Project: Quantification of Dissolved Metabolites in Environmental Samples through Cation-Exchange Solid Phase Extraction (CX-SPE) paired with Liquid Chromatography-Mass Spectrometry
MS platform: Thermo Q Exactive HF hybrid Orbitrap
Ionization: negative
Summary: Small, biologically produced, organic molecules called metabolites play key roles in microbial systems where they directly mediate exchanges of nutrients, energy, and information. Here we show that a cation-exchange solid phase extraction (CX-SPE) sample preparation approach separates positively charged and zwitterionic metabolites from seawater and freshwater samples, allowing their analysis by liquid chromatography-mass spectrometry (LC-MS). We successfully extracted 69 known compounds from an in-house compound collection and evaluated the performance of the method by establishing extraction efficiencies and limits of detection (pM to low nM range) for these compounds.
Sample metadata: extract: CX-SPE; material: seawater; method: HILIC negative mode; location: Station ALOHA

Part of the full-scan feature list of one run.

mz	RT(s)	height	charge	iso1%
161.046	825	1.4e5	-	-
134.071	825	1.3e5	-	-
119.024	825	1.2e5	-	-
216.089	825	1.2e5	-	-
184.062	825	1.2e5	-	-
152.046	825	1.1e5	-	-
108.056	825	1.1e5	-	-
201.078	825	1.1e5	-	-
164.046	825	1.0e5	-	-
119.060	825	9.8e4	-	-
174.067	825	9.5e4	-	-
69.008	825	9.4e4	-	-
225.089	825	9.4e4	-	-
140.046	825	9.3e4	-	-
156.056	825	9.1e4	-	-
228.089	825	9.0e4	-	-
160.062	825	8.7e4	-	-
84.019	825	8.4e4	-	-
188.057	825	8.3e4	-	-
196.062	825	8.3e4	-	-
179.057	825	8.2e4	-	-
76.003	825	7.9e4	-	-
120.019	825	7.9e4	-	-
165.078	825	7.5e4	-	-
123.019	825	7.2e4	-	-
200.057	825	7.2e4	-	-
158.072	825	7.1e4	-	-
158.035	825	7.0e4	-	-
204.089	825	6.8e4	-	-
132.019	825	6.8e4	-	-
193.073	825	6.7e4	-	-
182.047	825	6.6e4	-	-
230.105	825	6.6e4	-	-
76.987	825	6.4e4	-	-
151.062	825	6.3e4	-	-
211.074	825	6.0e4	-	-
243.100	825	5.9e4	-	-
151.051	825	5.9e4	-	-
137.046	825	5.8e4	-	-
109.941	825	5.5e4	-	-
122.071	825	5.4e4	-	-
143.035	825	5.4e4	-	-
255.100	825	5.4e4	-	-
169.052	825	5.2e4	-	-
188.094	825	5.1e4	-	-
172.051	825	5.1e4	-	-
115.050	825	5.1e4	-	-
172.070	825	5.1e4	-	-
226.073	825	5.1e4	-	-
93.045	825	4.9e4	-	-
148.062	825	4.9e4	-	-
117.045	825	4.7e4	-	-
229.084	825	4.6e4	-	-
223.074	825	4.6e4	-	-
90.009	826	2.8e5	-	-
108.019	826	2.8e5	-	-
172.062	826	1.6e5	-	-
104.024	826	9.3e4	-	-
158.047	826	9.2e4	-	-
133.059	826	8.6e4	-	-
162.078	826	8.2e4	-	-
92.032	826	6.6e4	-	-
135.030	826	6.3e4	-	-
79.029	826	6.2e4	-	-
180.077	826	5.8e4	-	-
176.057	826	4.8e4	-	-
97.003	826	4.6e4	-	-
164.065	826	4.3e4	-	-
215.002	827	1.1e5	-	-
61.027	827	6.5e4	-	-
139.006	828	1.5e5	-	-
170.004	828	6.1e4	-	-
227.128	830	5.2e4	-	-
61.002	830	1.2e5	-	-
281.052	831	7.1e4	-	-
122.035	832	3.1e5	-	-
150.030	833	7.0e4	-	-
264.899	833	5.1e4	-	-
94.040	833	4.4e4	-	-
139.006	834	1.4e5	-	-
155.988	834	1.1e5	-	-
222.969	834	4.7e4	-	-
176.057	834	4.3e4	-	-
61.017	835	1.2e5	-	-
138.977	835	1.1e5	-	-
99.988	836	2.4e5	-	-
61.027	839	5.7e4	-	-
212.877	839	5.0e4	-	-
115.003	841	7.8e4	-	-
212.131	841	6.8e4	-	-
268.925	842	8.5e4	-	-
239.990	842	5.6e4	-	-
350.871	843	6.0e4	-	-
157.011	845	4.6e4	-	-
122.035	846	2.7e5	-	-
114.935	848	8.7e4	-	-
180.981	849	7.0e4	-	-
121.044	850	4.3e4	-	-
61.115	852	1.1e5	-	-
223.995	854	6.6e4	-	-
100.490	856	1.8e5	-	-
136.942	856	1.4e5	-	-
110.939	857	1.0e5	-	-
125.899	857	7.7e4	-	-
61.002	858	9.3e4	-	-
434.898	859	9.1e4	-	-
137.046	859	6.1e4	-	-
199.073	859	4.3e4	-	-
336.328	859	4.2e4	-	-
262.961	860	3.2e5	-	-
328.933	860	1.9e5	-	-
368.926	860	1.3e5	-	-
468.927	860	9.6e4	-	-
446.945	860	8.1e4	-	-
212.131	860	5.7e4	-	-
508.919	860	5.4e4	-	-
149.008	861	3.2e5	-	-
79.956	861	3.1e5	-	-
171.983	861	3.0e5	-	-
168.981	861	1.6e5	-	-
158.975	861	1.3e5	-	-
63.961	861	5.0e4	-	-
100.986	862	2.8e5	-	-
424.963	862	2.7e5	1	17
118.998	862	2.2e5	-	-
95.013	862	2.1e5	-	-
452.930	862	1.6e5	1	22
302.372	862	5.0e4	-	-
461.034	862	4.3e4	-	-
156.996	863	1.4e5	-	-
285.965	863	8.2e4	-	-
374.952	864	2.9e5	-	-
203.985	864	1.2e5	-	-
61.036	864	6.5e4	-	-
114.935	865	9.3e4	-	-
223.972	865	5.6e4	-	-
258.922	865	4.3e4	-	-
227.121	866	5.8e4	-	-
139.975	867	4.2e4	-	-
61.996	868	3.2e5	-	-
122.035	868	3.1e5	1	10
108.019	868	1.7e5	-	-
65.997	868	1.5e5	-	-
84.019	868	8.7e4	-	-
135.030	868	7.6e4	-	-
100.003	868	5.5e4	-	-
132.020	868	4.8e4	-	-
320.936	868	4.6e4	-	-
114.019	868	1.3e5	-	-
312.964	868	1.2e5	-	-
217.072	868	4.7e4	-	-
61.017	869	1.2e5	-	-
61.027	869	6.3e4	-	-
61.115	870	1.5e5	-	-
211.278	870	5.3e4	-	-
61.010	870	4.6e4	-	-
182.009	871	1.4e5	-	-
107.986	874	3.0e5	-	-
198.970	874	5.1e4	-	-
227.120	874	4.7e4	-	-
138.019	875	1.2e5	-	-
198.954	875	6.6e4	-	-
227.115	875	4.2e4	-	-
204.497	876	1.5e5	-	-
150.962	876	9.2e4	-	-
322.899	876	4.3e4	-	-
216.934	878	9.8e4	-	-
256.927	878	6.8e4	-	-
366.927	879	4.8e4	-	-
348.917	879	4.3e4	-	-
110.969	880	1.1e5	-	-
252.902	880	5.2e4	-	-
348.870	881	4.3e4	-	-
287.954	882	1.2e5	-	-
209.976	882	6.6e4	-	-
289.950	882	6.3e4	-	-
330.871	882	5.8e4	-	-
210.059	883	1.8e5	-	-
200.965	883	1.1e5	-	-
212.019	883	8.8e4	-	-
370.864	883	5.4e4	-	-
340.931	883	5.1e4	-	-
350.869	883	4.8e4	-	-
140.071	883	4.7e4	-	-
82.960	883	4.6e4	-	-
224.906	884	2.2e5	-	-
264.899	884	1.2e5	-	-
283.629	884	6.4e4	-	-
190.965	884	5.8e4	-	-
243.088	884	5.5e4	-	-
125.024	884	4.9e4	-	-
157.011	884	4.9e4	-	-
188.094	884	4.8e4	-	-
141.030	884	4.3e4	-	-
262.954	885	1.6e5	-	-
186.987	885	5.3e4	-	-
155.035	886	6.7e4	-	-
90.991	886	6.5e4	-	-
230.105	886	5.8e4	-	-
115.029	886	5.5e4	-	-
